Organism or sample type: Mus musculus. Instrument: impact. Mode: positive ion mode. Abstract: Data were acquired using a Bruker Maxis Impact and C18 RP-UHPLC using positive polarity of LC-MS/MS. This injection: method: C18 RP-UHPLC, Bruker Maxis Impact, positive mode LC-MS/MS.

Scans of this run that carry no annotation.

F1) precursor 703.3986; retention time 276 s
70.0637; 120 / 86.0932; 634 / 136.0698; 999 / 169.1272; 236 / 181.0899; 320 / 183.1418; 249 / 197.1218; 176 / 199.1729; 751 / 200.1754; 114 / 211.1369; 174
227.1672; 799 / 228.1703; 116 / 230.1044; 117 / 231.1618; 698 / 258.0999; 288 / 275.0928; 115 / 292.1197; 806 / 293.1219; 111 / 390.2273; 237 / 405.2021; 157
407.2526; 116 / 421.1614; 432 / 422.1614; 113 / 518.2836; 177 / 534.2413; 152 / 647.3229; 421 / 648.3262; 151 / 683.3798; 126

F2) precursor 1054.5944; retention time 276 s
136.0699; 245 / 181.0905; 83 / 199.1730; 187 / 211.1359; 102 / 227.1673; 389 / 231.1629; 97 / 258.0999; 151 / 292.1197; 379 / 390.2266; 174 / 405.2014; 97
407.2540; 110 / 421.1600; 329 / 441.2946; 298 / 518.2833; 234 / 519.2821; 87 / 534.2420; 183 / 619.3304; 132 / 647.3242; 621 / 648.3275; 208 / 730.9348; 92
843.4415; 129 / 939.0155; 124 / 939.5163; 123 / 940.0181; 78 / 956.5223; 131 / 995.5542; 98 / 996.0555; 91 / 1054.5952; 999

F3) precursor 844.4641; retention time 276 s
183.1421; 398 / 187.1369; 999 / 188.1400; 92 / 211.1366; 417 / 215.1312; 500 / 216.1345; 67 / 217.0743; 62 / 227.0939; 74 / 245.1768; 124 / 251.1411; 60
316.1778; 97 / 326.1615; 58 / 342.2283; 986 / 343.2320; 197 / 413.1915; 61 / 431.2019; 147 / 494.2225; 58 / 502.2730; 60 / 512.2544; 58 / 530.2677; 65
552.3602; 86 / 583.3076; 82 / 607.3027; 71 / 624.3534; 58 / 722.3806; 67 / 778.9194; 60 / 809.3586; 59 / 844.4654; 168

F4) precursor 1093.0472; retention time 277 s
120.0757; 119 / 159.1067; 87 / 187.1000; 86 / 187.1366; 339 / 212.1313; 116 / 215.1309; 186 / 231.1607; 95 / 295.1314; 92 / 295.1666; 83 / 296.1494; 78
313.1423; 82 / 323.1619; 403 / 324.1623; 76 / 382.2002; 90 / 392.1816; 416 / 393.1852; 87 / 395.2156; 124 / 410.1919; 308 / 491.2483; 299 / 492.2487; 88
509.2580; 101 / 526.2559; 82 / 542.2518; 80 / 543.2999; 160 / 640.3500; 999 / 641.3534; 320 / 642.3573; 96 / 787.4142; 86

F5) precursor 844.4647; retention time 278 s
86.0936; 169 / 110.0673; 143 / 129.0987; 167 / 136.0707; 248 / 183.1421; 550 / 187.1368; 999 / 197.1186; 142 / 200.0947; 140 / 211.1354; 415 / 215.1312; 576
226.1108; 186 / 227.0937; 240 / 245.1181; 139 / 251.1431; 147 / 281.1197; 141 / 296.1888; 319 / 299.1239; 167 / 326.1609; 261 / 337.2115; 190 / 340.1490; 148
342.2297; 993 / 365.2044; 168 / 431.2043; 132 / 453.2332; 138 / 583.3088; 231 / 828.4418; 262 / 828.9454; 263 / 844.4628; 137

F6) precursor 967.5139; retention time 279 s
86.0928; 426 / 136.0703; 999 / 169.1267; 758 / 183.1402; 453 / 197.1212; 598 / 211.1360; 393 / 227.0943; 315 / 231.1616; 911 / 258.1001; 497 / 292.1202; 470
299.1992; 663 / 421.1597; 292 / 441.2941; 503 / 475.2072; 325 / 559.3123; 348 / 583.3062; 494 / 615.8552; 332 / 730.9342; 356 / 731.4352; 310 / 802.7343; 340
806.4031; 353 / 806.9025; 329 / 879.9331; 443 / 880.4346; 391 / 880.9319; 289 / 936.4706; 677 / 936.9730; 622 / 937.4728; 375

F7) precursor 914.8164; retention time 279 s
173.1199; 158 / 197.1216; 226 / 201.1162; 294 / 226.1106; 290 / 227.0944; 792 / 249.1186; 265 / 296.1874; 233 / 298.1648; 184 / 300.1812; 157 / 326.1598; 520
340.1531; 549 / 342.1719; 329 / 453.2338; 581 / 455.2514; 401 / 472.2782; 176 / 475.2087; 999 / 476.2142; 257 / 555.3149; 175 / 583.3080; 994 / 584.3121; 345
635.3370; 226 / 636.3239; 189 / 638.3329; 357 / 653.3434; 924 / 654.3484; 351 / 809.4003; 250 / 834.4536; 195 / 908.4633; 222

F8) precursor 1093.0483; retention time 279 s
120.0755; 159 / 159.1069; 82 / 187.1008; 110 / 187.1368; 347 / 212.1317; 128 / 215.1313; 137 / 226.1113; 115 / 295.1320; 86 / 295.1666; 83 / 296.1494; 95
323.1620; 428 / 382.1990; 117 / 392.1819; 481 / 393.1821; 113 / 395.2162; 142 / 410.1927; 301 / 481.2633; 87 / 491.2486; 364 / 492.2506; 99 / 509.2580; 127
526.2581; 107 / 543.3004; 210 / 640.3504; 999 / 641.3525; 364 / 642.3548; 91 / 787.4084; 118 / 1014.1800; 76 / 1019.5073; 81

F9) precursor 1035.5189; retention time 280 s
120.0755; 217 / 159.1061; 106 / 187.0991; 92 / 212.1314; 111 / 226.1088; 89 / 231.1617; 82 / 295.1293; 133 / 296.1493; 107 / 323.1604; 398 / 324.1649; 86
382.1967; 81 / 392.1809; 591 / 393.1843; 151 / 394.1941; 82 / 395.2170; 153 / 410.1915; 422 / 491.2483; 308 / 492.2509; 92 / 509.2562; 125 / 526.2570; 155
543.3000; 140 / 640.3491; 999 / 641.3525; 325 / 673.3203; 109 / 809.3560; 86 / 922.4384; 139 / 942.8007; 105 / 943.1331; 100

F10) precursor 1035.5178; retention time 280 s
120.0759; 247 / 159.1069; 110 / 187.1014; 128 / 212.1320; 100 / 226.1099; 109 / 278.1406; 115 / 295.1311; 128 / 296.1503; 125 / 323.1616; 418 / 392.1815; 500
393.1839; 129 / 395.2193; 189 / 410.1917; 360 / 411.1942; 90 / 481.2626; 87 / 491.2481; 320 / 492.2507; 95 / 509.2588; 106 / 526.2552; 145 / 543.3005; 136
640.3496; 999 / 641.3524; 312 / 673.3192; 129 / 787.4159; 94 / 809.3563; 110 / 922.4420; 134 / 942.8030; 105 / 943.1395; 103

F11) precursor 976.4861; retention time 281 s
136.0694; 742 / 217.1255; 804 / 226.1101; 250 / 227.0945; 275 / 235.1356; 999 / 236.1366; 176 / 245.1203; 644 / 263.1301; 574 / 296.1888; 193 / 326.1606; 187
340.1521; 493 / 360.1807; 243 / 453.2334; 251 / 475.2068; 301 / 578.2875; 216 / 638.3349; 237 / 700.3416; 366 / 700.8452; 239 / 709.6854; 285 / 710.0170; 318
710.3502; 294 / 756.8828; 192 / 757.3832; 202 / 816.4188; 176 / 887.9455; 160 / 888.4492; 185 / 910.9520; 219 / 911.2002; 193

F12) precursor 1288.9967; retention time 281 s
199.1005; 72 / 227.0945; 338 / 249.1186; 77 / 296.1872; 50 / 326.1613; 357 / 327.1644; 64 / 342.1710; 74 / 455.2520; 147 / 472.2790; 70 / 475.2097; 999
476.2120; 232 / 477.2103; 73 / 555.3140; 64 / 583.3090; 608 / 584.3122; 183 / 603.2669; 85 / 638.3332; 105 / 682.3753; 59 / 809.3999; 50 / 887.9458; 108
888.4472; 103 / 888.9470; 68 / 908.4659; 50 / 1032.5839; 119 / 1033.5848; 68 / 1057.5132; 285 / 1058.5176; 154 / 1059.5182; 61

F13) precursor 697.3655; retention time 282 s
70.0631; 113 / 84.0406; 72 / 86.0937; 174 / 101.0667; 156 / 105.0606; 68 / 110.0656; 108 / 146.0534; 81 / 159.0846; 149 / 183.1421; 321 / 187.1370; 999
188.0641; 512 / 188.1401; 92 / 198.0789; 96 / 205.0889; 429 / 211.1359; 229 / 215.1319; 388 / 216.0882; 121 / 217.0744; 105 / 246.1167; 107 / 292.1196; 457
293.1233; 94 / 369.1831; 88 / 402.1639; 84 / 431.2029; 75 / 461.2733; 82 / 494.2225; 74 / 567.2846; 68 / 608.3070; 72

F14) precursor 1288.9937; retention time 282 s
199.1007; 82 / 227.0944; 358 / 228.0969; 50 / 249.1178; 73 / 298.1669; 54 / 326.1602; 356 / 327.1654; 56 / 342.1729; 73 / 455.2528; 131 / 472.2784; 64
475.2089; 999 / 476.2125; 234 / 477.2084; 83 / 555.3146; 59 / 583.3084; 558 / 584.3117; 186 / 603.2661; 70 / 638.3344; 100 / 682.3723; 50 / 809.3967; 59
887.9446; 122 / 888.4456; 105 / 1032.5812; 131 / 1033.5847; 68 / 1057.5118; 245 / 1058.5151; 146 / 1059.5166; 58 / 1207.1121; 51

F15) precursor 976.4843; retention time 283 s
120.0756; 184 / 136.0691; 579 / 217.1256; 777 / 226.1098; 258 / 227.0959; 227 / 235.1366; 999 / 236.1375; 246 / 245.1190; 584 / 263.1295; 490 / 323.1617; 167
340.1511; 637 / 360.1791; 210 / 392.1787; 212 / 453.2306; 215 / 475.2109; 251 / 476.2090; 162 / 507.2480; 191 / 578.2876; 187 / 583.3070; 231 / 620.3223; 162
638.3334; 240 / 700.3433; 171 / 700.8456; 276 / 709.6766; 184 / 710.0129; 398 / 710.3550; 190 / 887.9423; 162 / 888.4418; 186

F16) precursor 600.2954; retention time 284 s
70.0637; 93 / 120.0759; 999 / 121.0784; 99 / 166.0792; 391 / 169.0917; 121 / 199.1010; 235 / 201.1152; 71 / 217.1261; 357 / 227.0947; 709 / 228.0966; 74
245.1202; 362 / 265.1450; 158 / 267.1407; 576 / 268.1468; 128 / 295.1351; 650 / 296.1364; 151 / 298.1650; 66 / 316.1565; 138 / 326.1617; 241 / 374.1583; 75
392.1845; 70 / 394.2006; 253 / 443.2182; 69 / 465.2363; 179 / 471.2107; 221 / 491.2385; 160 / 492.2414; 67 / 562.2895; 98

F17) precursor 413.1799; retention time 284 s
91.0502; 22 / 103.0501; 124 / 120.0758; 999 / 121.0779; 97 / 166.0814; 34 / 205.0491; 26 / 227.0940; 21 / 238.0280; 28 / 285.1173; 34 / 287.1240; 29
289.1161; 32 / 300.1271; 34 / 301.1225; 29 / 326.1377; 130 / 335.1436; 106 / 335.6510; 27 / 336.1547; 25 / 349.1508; 34 / 350.1442; 27 / 358.1489; 98
358.6513; 39 / 360.1543; 44 / 390.6689; 34 / 391.1540; 22 / 399.6677; 233 / 400.1696; 144 / 400.6646; 29 / 408.6710; 24

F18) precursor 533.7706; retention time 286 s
70.0640; 32 / 120.0752; 999 / 121.0617; 41 / 121.0787; 99 / 141.0954; 51 / 169.0912; 150 / 180.0952; 535 / 181.0971; 88 / 199.0988; 174 / 200.1025; 32
217.1246; 303 / 218.1290; 54 / 219.1414; 302 / 220.1445; 44 / 227.0943; 357 / 245.1192; 229 / 246.1234; 64 / 247.1352; 200 / 279.1625; 45 / 298.1672; 43
316.1562; 99 / 318.1713; 44 / 326.1609; 122 / 374.1604; 74 / 415.2269; 48 / 447.2339; 33 / 465.2381; 61 / 471.2071; 77

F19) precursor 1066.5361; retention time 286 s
120.0754; 76 / 217.1253; 122 / 227.0947; 282 / 245.1199; 154 / 247.1357; 98 / 279.1614; 160 / 316.1556; 104 / 318.1708; 112 / 326.1606; 446 / 327.1659; 79
415.2217; 108 / 471.2111; 206 / 505.2526; 999 / 506.2555; 284 / 534.2944; 88 / 542.2810; 77 / 562.2883; 141 / 570.2771; 231 / 571.2797; 82 / 749.3677; 751
750.3706; 330 / 751.3730; 82 / 788.3801; 90 / 820.4033; 229 / 821.4073; 97 / 887.4452; 170 / 888.4476; 106 / 1066.5359; 605

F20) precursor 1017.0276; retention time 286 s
136.0688; 53 / 150.0522; 46 / 169.1268; 69 / 197.1205; 64 / 199.0988; 55 / 201.1159; 144 / 227.0929; 136 / 296.1875; 75 / 300.1816; 163 / 308.1849; 47
326.1603; 110 / 337.2441; 76 / 340.1524; 58 / 342.1719; 50 / 355.2535; 849 / 356.2573; 179 / 373.2631; 999 / 374.2675; 238 / 391.2738; 150 / 409.2343; 63
455.2511; 93 / 475.2113; 210 / 476.2110; 61 / 583.3093; 226 / 584.3151; 78 / 638.3369; 98 / 639.3384; 49 / 988.5022; 48

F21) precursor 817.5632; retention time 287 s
147.1103; 12 / 159.1105; 46 / 161.1257; 21 / 173.1253; 14 / 181.1155; 12 / 193.1149; 14 / 195.1305; 13 / 199.1406; 10 / 207.1304; 13 / 213.1555; 14
241.1869; 10 / 247.1611; 13 / 255.2022; 10 / 273.1761; 15 / 313.2063; 24 / 319.2320; 22 / 337.2427; 101 / 338.2462; 25 / 343.2539; 21 / 345.2682; 14
355.2529; 999 / 356.2564; 265 / 357.2594; 34 / 373.2631; 563 / 374.2665; 156 / 375.2703; 22 / 391.2742; 28

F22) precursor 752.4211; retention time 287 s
70.0634; 119 / 86.0930; 367 / 120.0759; 263 / 136.0706; 235 / 169.1274; 152 / 183.1410; 106 / 197.1216; 84 / 211.1372; 165 / 231.1619; 560 / 233.1572; 457
234.1606; 123 / 249.1501; 152 / 258.1001; 170 / 261.1513; 999 / 262.1523; 217 / 292.1192; 180 / 345.1588; 84 / 374.2329; 397 / 375.2381; 95 / 405.2062; 153
406.2050; 85 / 421.1558; 109 / 441.2913; 77 / 509.2943; 91 / 534.2416; 82 / 537.3019; 85 / 665.3491; 81 / 711.3755; 124

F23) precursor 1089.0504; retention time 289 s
120.0759; 120 / 159.1062; 105 / 187.1010; 88 / 187.1376; 263 / 212.1316; 76 / 215.1317; 125 / 226.1109; 95 / 231.1612; 70 / 295.1311; 103 / 295.1677; 72
296.1510; 89 / 323.1613; 347 / 324.1637; 70 / 382.1988; 73 / 392.1815; 453 / 393.1845; 124 / 395.2171; 151 / 410.1925; 289 / 411.1946; 84 / 491.2491; 298
492.2500; 92 / 509.2573; 107 / 526.2552; 111 / 543.2986; 107 / 640.3505; 999 / 641.3527; 350 / 673.3177; 98 / 787.4172; 91

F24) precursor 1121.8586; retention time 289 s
86.0927; 236 / 120.0755; 414 / 136.0702; 423 / 169.1268; 600 / 185.1580; 300 / 197.1208; 580 / 211.1359; 258 / 213.1522; 382 / 231.1626; 475 / 244.1211; 503
258.1006; 255 / 292.1202; 340 / 310.2033; 448 / 421.1618; 308 / 441.2958; 441 / 601.3187; 999 / 602.3221; 385 / 615.8563; 322 / 730.9356; 559 / 731.4365; 460
743.7271; 335 / 744.0609; 259 / 744.3958; 271 / 830.7761; 253 / 1008.5170; 398 / 1008.8565; 291 / 1094.6478; 360 / 1115.5907; 244

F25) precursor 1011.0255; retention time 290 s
166.0460; 290 / 197.1214; 180 / 199.0996; 138 / 201.1163; 239 / 203.0944; 110 / 226.1123; 201 / 227.0950; 243 / 265.1136; 296 / 296.1895; 149 / 300.1836; 373
326.1609; 110 / 340.1499; 407 / 365.2082; 122 / 395.2549; 110 / 453.2301; 166 / 455.2514; 146 / 463.2455; 179 / 491.2064; 999 / 492.2092; 206 / 583.3080; 479
584.3141; 193 / 638.3361; 162 / 640.3499; 149 / 707.3595; 114 / 809.4015; 110 / 834.4479; 136 / 933.5186; 168 / 934.5231; 125

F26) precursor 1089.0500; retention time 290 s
120.0747; 150 / 159.1068; 121 / 187.1004; 110 / 187.1374; 308 / 212.1323; 86 / 215.1308; 122 / 226.1116; 109 / 278.1425; 95 / 295.1311; 115 / 295.1673; 86
296.1515; 129 / 323.1595; 355 / 367.2241; 88 / 392.1817; 478 / 393.1805; 91 / 394.1987; 89 / 395.2192; 206 / 410.1902; 332 / 481.2628; 94 / 491.2479; 296
492.2473; 100 / 509.2597; 127 / 526.2549; 150 / 543.2979; 158 / 640.3511; 999 / 641.3505; 362 / 673.3174; 102 / 787.4123; 106

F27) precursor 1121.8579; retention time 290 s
120.0757; 330 / 136.0694; 409 / 169.1266; 570 / 183.1435; 240 / 185.1569; 306 / 197.1215; 564 / 211.1374; 250 / 213.1516; 331 / 227.0948; 246 / 231.1618; 445
244.1208; 999 / 292.1195; 314 / 310.2040; 458 / 326.1624; 418 / 340.1509; 313 / 354.2039; 247 / 421.1635; 313 / 441.2943; 444 / 475.2074; 276 / 583.3094; 301
601.3185; 302 / 730.9349; 429 / 731.4362; 330 / 744.0642; 314 / 764.3967; 291 / 764.8962; 292 / 1008.8534; 298 / 1094.6475; 261

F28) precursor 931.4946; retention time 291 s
86.0924; 427 / 120.0744; 261 / 136.0705; 410 / 143.1124; 902 / 169.1275; 585 / 171.1058; 360 / 183.1415; 308 / 197.1211; 420 / 211.1370; 353 / 231.1620; 999
233.1201; 534 / 258.0986; 333 / 261.1146; 525 / 268.1572; 255 / 292.1173; 345 / 441.2943; 462 / 613.7864; 442 / 649.3057; 797 / 649.8069; 474 / 650.3084; 250
722.8364; 463 / 723.3344; 465 / 730.9324; 307 / 734.8585; 283 / 779.3795; 422 / 779.8851; 443 / 835.9247; 341 / 864.9316; 380

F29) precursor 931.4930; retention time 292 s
86.0936; 548 / 120.0760; 250 / 136.0686; 646 / 143.1125; 853 / 169.1277; 500 / 171.1050; 448 / 183.1405; 330 / 197.1217; 346 / 211.1370; 346 / 231.1621; 999
233.1198; 779 / 258.0984; 340 / 261.1127; 418 / 292.1196; 273 / 441.2950; 282 / 613.7869; 388 / 615.8557; 241 / 649.3074; 779 / 649.8080; 435 / 650.3074; 230
722.8390; 541 / 723.3386; 362 / 734.3566; 337 / 779.3805; 492 / 779.8801; 318 / 807.8937; 247 / 836.4255; 306 / 921.4945; 305

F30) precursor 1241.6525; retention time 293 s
353.2379; 106 / 389.2579; 133 / 390.2613; 80 / 424.2948; 192 / 425.2994; 92 / 429.2501; 999 / 430.2542; 283 / 431.2602; 72 / 441.2938; 108 / 447.2584; 146
649.3016; 68 / 730.9326; 87 / 731.4402; 68 / 734.3553; 67 / 808.3915; 56 / 835.5131; 316 / 836.5183; 177 / 837.5256; 67 / 864.4323; 84 / 864.9306; 83
920.9671; 61 / 921.4809; 54 / 1131.0420; 53 / 1131.5427; 74 / 1132.0499; 56 / 1151.6700; 96 / 1152.6685; 53 / 1241.6552; 55

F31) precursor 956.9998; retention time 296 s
120.0763; 264 / 187.1367; 508 / 199.1011; 270 / 215.1333; 229 / 217.1256; 264 / 226.1096; 261 / 227.0944; 655 / 235.1371; 193 / 245.1160; 220 / 249.1187; 285
312.1570; 241 / 326.1608; 477 / 337.2090; 184 / 340.1511; 650 / 342.1711; 361 / 365.2090; 318 / 453.2338; 299 / 455.2466; 315 / 475.2098; 846 / 476.2105; 255
583.3091; 999 / 584.3117; 398 / 638.3365; 383 / 809.3951; 226 / 834.4567; 222 / 871.4462; 257 / 908.4680; 207 / 933.5143; 232

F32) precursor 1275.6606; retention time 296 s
199.0986; 83 / 227.0946; 351 / 249.1173; 92 / 296.1864; 80 / 308.1883; 90 / 326.1620; 317 / 340.1512; 141 / 342.1694; 110 / 395.2547; 112 / 409.2324; 126
455.2540; 130 / 457.2567; 82 / 475.2096; 999 / 476.2139; 213 / 537.2886; 87 / 583.3106; 658 / 584.3113; 157 / 603.2666; 88 / 638.3333; 285 / 639.3344; 82
682.3786; 79 / 867.9460; 119 / 868.4453; 105 / 871.4547; 130 / 1032.5861; 227 / 1033.5851; 139 / 1057.5133; 334 / 1058.5208; 192

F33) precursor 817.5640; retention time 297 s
133.0954; 11 / 145.0949; 10 / 147.1107; 17 / 159.1108; 50 / 161.1264; 21 / 173.1243; 17 / 187.1392; 11 / 193.1146; 15 / 195.1310; 12 / 199.1417; 12
207.1307; 15 / 213.1563; 13 / 247.1614; 14 / 319.2314; 27 / 337.2431; 144 / 338.2464; 34 / 343.2534; 28 / 345.2699; 14 / 355.2534; 999 / 356.2564; 279
357.2587; 37 / 371.2489; 14 / 373.2636; 778 / 374.2668; 211 / 375.2701; 27 / 389.2596; 11 / 391.2740; 239 / 392.2774; 60

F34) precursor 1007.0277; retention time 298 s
199.1005; 222 / 201.1160; 323 / 226.1125; 284 / 227.0948; 733 / 249.1191; 284 / 296.1876; 190 / 300.1832; 525 / 308.1865; 137 / 326.1609; 436 / 340.1522; 416
342.1725; 236 / 365.2094; 220 / 453.2333; 348 / 455.2535; 327 / 463.2454; 251 / 475.2096; 999 / 476.2135; 254 / 537.2876; 137 / 583.3085; 860 / 584.3115; 371
638.3373; 343 / 707.3600; 174 / 809.4027; 181 / 834.4548; 144 / 908.4689; 180 / 933.5134; 208 / 968.0009; 140 / 968.5020; 150

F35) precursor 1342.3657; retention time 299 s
227.0950; 291 / 249.1174; 72 / 296.1879; 67 / 300.1826; 127 / 308.1880; 75 / 326.1619; 298 / 340.1533; 107 / 342.1714; 87 / 409.2341; 82 / 453.2335; 77
455.2530; 137 / 475.2101; 999 / 476.2133; 224 / 583.3096; 573 / 584.3112; 220 / 603.2659; 91 / 638.3367; 225 / 639.3366; 70 / 707.3590; 102 / 933.5162; 77
968.0005; 100 / 968.5020; 80 / 1032.5856; 222 / 1033.5894; 119 / 1057.5151; 411 / 1058.5171; 233 / 1059.5214; 96 / 1071.5668; 79

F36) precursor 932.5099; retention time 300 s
86.0928; 452 / 136.0693; 999 / 169.1276; 762 / 183.1416; 317 / 187.1381; 314 / 197.1222; 530 / 211.1378; 542 / 231.1619; 789 / 258.1012; 430 / 292.1194; 560
339.1927; 449 / 410.2291; 306 / 421.1619; 380 / 441.2939; 402 / 557.2928; 331 / 603.3093; 316 / 615.8552; 427 / 616.3574; 288 / 667.8279; 635 / 668.3286; 455
670.3762; 365 / 688.3342; 455 / 730.9409; 334 / 731.4377; 307 / 801.4128; 476 / 802.4239; 287 / 914.4988; 856 / 915.5002; 405

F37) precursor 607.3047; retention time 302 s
120.0758; 999 / 121.0802; 70 / 163.0660; 67 / 169.0897; 66 / 180.0957; 699 / 181.0980; 98 / 199.0983; 179 / 217.1248; 254 / 227.0943; 354 / 245.1211; 256
246.1248; 79 / 267.1410; 471 / 268.1478; 118 / 279.1623; 105 / 289.1423; 82 / 295.1369; 432 / 296.1395; 112 / 316.1574; 84 / 326.1612; 189 / 353.2231; 118
374.1640; 94 / 392.1836; 88 / 394.2008; 193 / 443.2184; 75 / 465.2391; 95 / 471.2144; 103 / 505.2556; 104 / 562.2892; 87

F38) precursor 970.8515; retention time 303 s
86.0935; 261 / 136.0704; 439 / 169.1280; 376 / 183.1428; 409 / 197.1220; 310 / 211.1371; 483 / 219.0725; 398 / 231.1628; 999 / 247.0665; 242 / 258.1013; 221
292.1207; 257 / 339.1928; 692 / 344.1180; 365 / 410.2298; 386 / 421.1609; 309 / 441.2962; 455 / 457.2009; 215 / 557.2954; 255 / 559.3170; 176 / 615.8571; 239
616.3578; 179 / 656.2922; 440 / 670.3768; 277 / 730.9379; 307 / 731.4352; 280 / 783.4595; 264 / 803.3597; 311 / 916.4426; 295

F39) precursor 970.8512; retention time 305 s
86.0934; 322 / 136.0704; 480 / 169.1272; 460 / 183.1429; 511 / 197.1223; 384 / 211.1364; 638 / 219.0721; 466 / 231.1627; 999 / 247.0665; 339 / 258.1009; 297
292.1203; 319 / 339.1931; 948 / 344.1187; 465 / 410.2302; 485 / 421.1600; 285 / 441.2955; 487 / 457.1997; 218 / 557.2947; 314 / 585.2555; 241 / 615.8578; 271
656.2936; 482 / 670.3787; 357 / 730.9367; 273 / 731.4412; 277 / 783.4590; 289 / 803.3570; 343 / 916.4394; 289 / 921.5107; 214

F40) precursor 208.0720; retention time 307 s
136.0155; 13 / 137.0236; 26 / 152.0097; 41 / 164.0108; 10 / 165.0181; 731 / 165.9895; 32 / 166.0215; 54 / 167.0157; 21 / 176.0470; 15 / 178.0256; 383
179.0282; 28 / 180.0237; 11 / 192.0412; 139 / 193.0487; 181 / 194.0514; 17 / 197.0072; 16 / 208.0719; 999

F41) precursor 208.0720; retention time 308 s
123.0096; 18 / 136.0157; 13 / 137.0238; 38 / 152.0108; 48 / 164.0100; 10 / 165.0183; 913 / 165.9902; 54 / 166.0206; 64 / 167.0138; 35 / 176.0465; 19
178.0256; 512 / 179.0281; 52 / 180.0229; 17 / 192.0403; 165 / 193.0488; 206 / 194.0511; 18 / 195.0456; 9 / 197.0099; 18 / 208.0719; 999

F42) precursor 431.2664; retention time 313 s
133.0979; 18 / 145.0961; 28 / 147.1122; 31 / 159.1103; 38 / 161.1258; 26 / 185.1262; 19 / 199.1419; 28 / 213.1560; 31 / 214.1617; 19 / 227.1383; 17
227.1711; 22 / 241.1867; 19 / 245.1447; 22 / 247.1626; 22 / 254.1922; 22 / 255.1994; 14 / 273.1770; 20 / 337.2431; 16 / 355.2531; 393 / 356.2565; 155
357.2593; 44 / 373.2668; 14 / 393.1988; 77 / 394.2032; 23 / 411.2095; 158 / 412.2101; 54 / 429.2199; 162 / 431.2654; 999

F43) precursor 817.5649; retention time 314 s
213.1564; 11 / 245.1460; 21 / 319.2324; 12 / 337.2433; 42 / 338.2473; 10 / 355.2536; 999 / 356.2570; 270 / 357.2596; 31 / 373.2638; 543 / 374.2673; 156
375.2696; 19 / 391.2735; 14

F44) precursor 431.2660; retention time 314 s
145.0940; 14 / 147.1100; 39 / 148.1137; 11 / 159.1110; 33 / 161.1214; 14 / 171.1113; 12 / 185.1233; 18 / 187.1466; 9 / 199.1418; 27 / 213.1577; 21
227.1758; 13 / 239.1747; 11 / 247.1639; 21 / 254.1937; 15 / 261.1777; 10 / 273.1738; 10 / 337.2418; 9 / 355.2524; 270 / 356.2559; 93 / 357.2592; 39
377.2353; 12 / 393.1993; 49 / 394.2018; 13 / 411.2104; 109 / 412.2113; 31 / 413.2129; 12 / 429.2203; 112 / 431.2656; 999

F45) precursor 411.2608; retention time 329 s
147.1131; 47 / 171.1087; 32 / 409.2463; 131 / 411.2610; 999

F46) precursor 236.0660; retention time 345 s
152.0116; 66 / 165.0188; 679 / 166.0201; 89 / 178.0272; 370 / 192.0385; 154 / 193.0106; 257 / 193.0477; 107 / 194.0155; 53 / 206.0191; 199 / 208.0728; 335
220.0372; 57 / 221.0432; 192 / 236.0665; 999

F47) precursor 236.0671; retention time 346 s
136.0159; 41 / 152.0102; 153 / 165.0189; 629 / 165.9888; 30 / 166.0220; 62 / 178.0254; 297 / 192.0418; 151 / 193.0142; 367 / 193.0472; 113 / 194.0056; 29
197.0059; 29 / 204.0409; 39 / 206.0203; 396 / 207.0227; 38 / 208.0726; 249 / 209.0716; 22 / 220.0357; 56 / 221.0439; 125 / 236.0679; 999

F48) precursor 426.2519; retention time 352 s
109.0967; 40 / 135.1135; 39 / 149.0907; 160 / 150.1009; 39 / 155.0053; 66 / 189.1190; 39 / 211.2013; 41 / 254.2416; 178 / 255.2433; 78 / 285.2357; 999
286.2361; 190 / 287.2410; 46

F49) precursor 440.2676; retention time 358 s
85.0981; 47 / 107.0829; 54 / 115.0721; 51 / 145.0923; 51 / 147.1093; 65 / 149.0923; 64 / 159.1129; 66 / 161.1268; 43 / 173.1264; 50 / 199.1453; 46
213.1574; 94 / 227.1386; 67 / 227.1711; 52 / 243.2234; 50 / 261.1801; 70 / 275.1968; 42 / 299.2511; 707 / 300.2531; 100 / 319.2330; 58 / 337.2459; 157
338.2422; 44 / 369.2700; 999 / 370.2734; 198 / 371.2725; 47 / 387.2828; 105 / 411.2120; 43 / 429.2173; 44 / 433.2648; 51

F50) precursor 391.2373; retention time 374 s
317.2000; 46 / 391.2366; 999

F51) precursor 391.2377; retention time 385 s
107.0836; 54 / 311.1797; 32 / 317.1978; 36 / 391.2375; 999
